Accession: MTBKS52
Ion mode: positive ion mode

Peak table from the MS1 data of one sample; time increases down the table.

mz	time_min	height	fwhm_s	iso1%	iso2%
321.101	2.42	6.0e1	3	27	-
300.167	2.42	2.1e1	3	-	-
158.007	2.45	1.9e1	5	-	-
368.154	2.45	1.4e1	3	-	-
141.964	2.46	4.7e1	11	-	-
434.167	2.48	2.4e1	5	-	-
116.073	2.49	1.9e1	4	-	-
321.048	2.50	5.8e1	3	-	-
233.986	2.50	3.8e1	3	-	-
171.031	2.50	2.7e1	3	-	-
452.182	2.50	2.0e1	3	-	-
161.968	2.51	1.6e1	3	-	-
103.057	2.54	6.0e1	2	-	-
107.053	2.54	3.1e1	4	-	-
745.379	2.55	2.5e1	4	-	-
128.956	2.57	5.0e1	12	-	-
179.075	2.59	5.6e1	3	-	-
434.162	2.60	4.7e1	5	-	-
112.961	2.60	1.8e1	3	-	-
169.051	2.63	2.3e1	4	-	-
252.076	2.63	2.3e1	3	-	-
145.932	2.63	1.5e1	7	-	-
686.087	2.64	1.8e1	4	-	-
155.039	2.65	6.0e1	3	-	-
130.971	2.65	5.7e1	45	-	-
371.011	2.65	4.8e1	4	-	-
382.178	2.65	4.1e1	4	-	-
137.029	2.65	3.1e1	4	-	-
217.114	2.65	2.5e1	4	-	-
308.094	2.65	2.4e1	4	-	-
261.047	2.66	4.5e1	4	-	-
145.936	2.66	1.7e1	12	-	-
165.058	2.66	3.9e1	4	-	-
123.048	2.66	2.7e1	4	-	-
141.965	2.69	3.8e1	16	-	-
158.010	2.69	1.8e1	3	-	-
441.158	2.70	3.9e1	3	-	-
111.984	2.70	1.5e1	5	-	-
308.097	2.71	4.9e1	2	-	-
422.158	2.71	2.8e1	4	-	-
128.953	2.71	4.2e1	5	-	-
304.188	2.73	2.0e1	4	-	-
132.107	2.73	1.6e1	3	-	-
279.139	2.74	5.7e1	2	-	-
201.129	2.74	2.6e1	3	-	-
158.087	2.75	2.9e1	5	-	-
114.975	2.76	1.4e1	7	-	-
404.154	2.77	5.9e1	7	-	-
246.149	2.77	4.6e1	2	-	-
516.230	2.77	2.5e1	5	-	-
229.120	2.77	1.9e1	4	-	-
308.101	2.77	4.6e1	5	-	-
186.963	2.77	2.8e1	13	-	-
143.120	2.77	1.9e1	3	-	-
158.007	2.78	2.3e1	8	-	-
274.188	2.78	2.2e1	5	-	-
141.964	2.79	4.3e1	60	-	-
219.055	2.83	5.9e1	4	-	-
346.204	2.83	2.2e1	3	-	-
157.136	2.85	1.6e1	2	-	-
189.130	2.86	3.7e1	4	-	-
132.106	2.86	3.4e1	5	-	-
113.966	2.88	5.8e1	19	-	-
363.167	2.90	5.0e1	2	-	-
379.147	2.91	1.6e1	3	-	-
247.135	2.92	2.7e1	2	-	-
335.116	2.93	4.3e1	3	-	-
115.972	2.93	1.7e1	5	-	-
318.172	2.95	2.4e1	4	-	-
359.232	2.97	1.8e1	5	-	-
358.203	2.98	2.0e1	5	-	-
186.964	2.99	2.7e1	11	-	-
111.021	3.02	3.5e1	44	-	-
198.005	3.06	2.6e1	4	-	-
114.974	3.06	1.6e1	9	-	-
113.967	3.08	6.5e1	50	-	-
141.962	3.08	4.2e1	8	-	-
450.152	3.08	2.5e1	3	-	-
295.172	3.10	2.6e1	2	-	-
111.024	3.10	3.7e1	7	-	-
334.147	3.10	1.6e1	3	-	-
116.072	3.10	1.5e1	8	-	-
110.021	3.11	1.6e1	9	-	-
758.202	3.12	2.0e1	3	-	-
288.196	3.16	1.5e1	5	-	-
186.964	3.17	3.3e1	11	-	-
130.070	3.19	2.0e1	2	-	-
192.072	3.20	2.6e1	5	-	-
353.098	3.21	3.4e1	3	-	-
442.031	3.21	1.6e1	3	-	-
249.082	3.22	4.3e1	2	-	-
420.151	3.22	3.4e1	3	-	-
140.051	3.22	2.2e1	3	-	-
484.057	3.22	2.0e1	3	-	-
158.085	3.23	1.7e1	4	-	-
743.203	3.24	3.2e1	5	-	-
177.061	3.24	2.0e1	2	-	-
727.211	3.26	4.6e1	5	-	-
128.956	3.28	5.4e1	62	-	-
111.986	3.29	1.7e1	4	-	-
374.232	3.30	4.6e1	3	-	-
302.215	3.30	1.4e1	3	-	-
169.056	3.31	1.6e1	4	-	-
158.007	3.32	2.6e1	20	-	-
436.161	3.32	2.5e1	3	-	-
262.156	3.33	2.0e1	3	-	-
757.226	3.34	6.4e1	2	-	-
730.170	3.35	3.8e1	3	-	-
727.190	3.35	2.9e1	5	-	-
190.056	3.37	3.3e1	4	-	-
916.237	3.37	2.4e1	3	-	-
581.156	3.37	5.9e1	4	-	-
186.962	3.37	3.3e1	9	-	-
347.138	3.37	2.1e1	5	-	-
582.169	3.37	1.8e1	4	-	-
599.167	3.39	6.1e1	4	32	-
743.212	3.39	3.3e1	5	30	-
568.123	3.40	1.6e1	5	-	-
147.049	3.41	2.7e1	4	-	-
295.172	3.42	3.9e1	3	-	-
341.145	3.42	2.4e1	5	-	-
693.093	3.46	2.6e1	3	-	-
581.164	3.46	2.1e1	4	-	-
262.118	3.48	1.7e1	6	-	-
377.178	3.48	1.7e1	4	-	-
757.197	3.49	3.2e1	6	-	-
344.189	3.49	1.7e1	2	-	-
614.358	3.50	1.4e1	3	-	-
130.972	3.53	5.8e1	10	-	-
127.076	3.54	3.2e1	4	-	-
458.115	3.54	2.3e1	5	-	-
117.095	3.55	5.2e1	3	-	-
594.804	3.55	4.5e1	4	-	-
379.083	3.55	2.6e1	3	-	-
728.183	3.55	1.6e1	4	-	-
743.219	3.56	6.4e1	2	-	-
436.177	3.56	2.9e1	4	-	-
436.184	3.59	2.8e1	4	-	-
635.075	3.59	4.2e1	3	-	-
681.081	3.59	3.9e1	2	36	-
600.122	3.59	1.9e1	3	-	-
619.109	3.59	1.7e1	4	-	-
595.135	3.59	1.6e1	6	-	-
634.078	3.60	4.9e1	4	-	-
597.147	3.60	4.3e1	3	-	-
680.074	3.60	4.0e1	3	-	-
585.178	3.60	3.5e1	4	-	-
1795.351	3.60	2.7e1	2	-	-
318.038	3.61	1.8e1	4	-	-
619.121	3.61	1.8e1	4	-	-
130.161	3.63	2.6e1	3	-	-
349.270	3.63	2.1e1	4	-	-
727.193	3.65	5.8e1	5	-	-
757.209	3.65	2.7e1	7	-	-
186.961	3.67	2.8e1	10	-	-
280.088	3.69	2.2e1	3	-	-
147.049	3.70	3.7e1	3	-	-
263.143	3.70	2.2e1	4	-	-
773.220	3.70	6.3e1	3	40	-
655.192	3.70	4.4e1	3	-	-
255.126	3.70	4.3e1	2	-	-
616.267	3.70	2.6e1	3	-	-
111.985	3.73	1.6e1	5	-	-
727.203	3.74	4.7e1	5	-	-
111.023	3.74	3.4e1	4	-	-
128.954	3.75	4.5e1	4	-	-
667.857	3.75	3.4e1	4	-	-
668.350	3.75	3.1e1	4	-	-
452.173	3.77	3.6e1	3	-	-
596.172	3.78	4.7e1	4	-	-
581.391	3.79	3.7e1	2	-	-
610.115	3.79	2.2e1	6	-	-
318.211	3.79	1.7e1	4	-	-
1798.363	3.79	1.6e1	3	-	-
585.163	3.80	4.3e1	4	-	-
461.118	3.80	3.1e1	6	-	-
1218.231	3.80	2.4e1	4	-	-
675.104	3.80	2.3e1	3	-	-
332.224	3.80	1.8e1	2	-	-
1212.238	3.80	1.5e1	3	-	-
597.153	3.81	6.5e1	7	38	-
608.613	3.81	5.5e1	8	40	-
681.087	3.81	5.4e1	4	-	-
924.647	3.81	2.1e1	4	43	-
339.555	3.81	1.5e1	4	-	-
603.139	3.81	5.2e1	6	-	-
724.065	3.81	2.3e1	4	-	-
757.192	3.81	2.2e1	7	-	-
607.114	3.81	1.8e1	4	-	-
728.219	3.83	3.2e1	2	-	-
177.057	3.83	2.2e1	4	-	-
634.563	3.83	1.8e1	8	-	-
207.071	3.84	2.7e1	6	-	-
318.038	3.85	2.5e1	5	-	-
461.109	3.86	2.4e1	4	-	-
614.155	3.86	5.1e1	6	-	-
599.612	3.86	2.3e1	4	-	-
432.266	3.86	1.6e1	3	-	-
1198.221	3.87	4.9e1	2	100	-
600.119	3.87	4.2e1	4	-	-
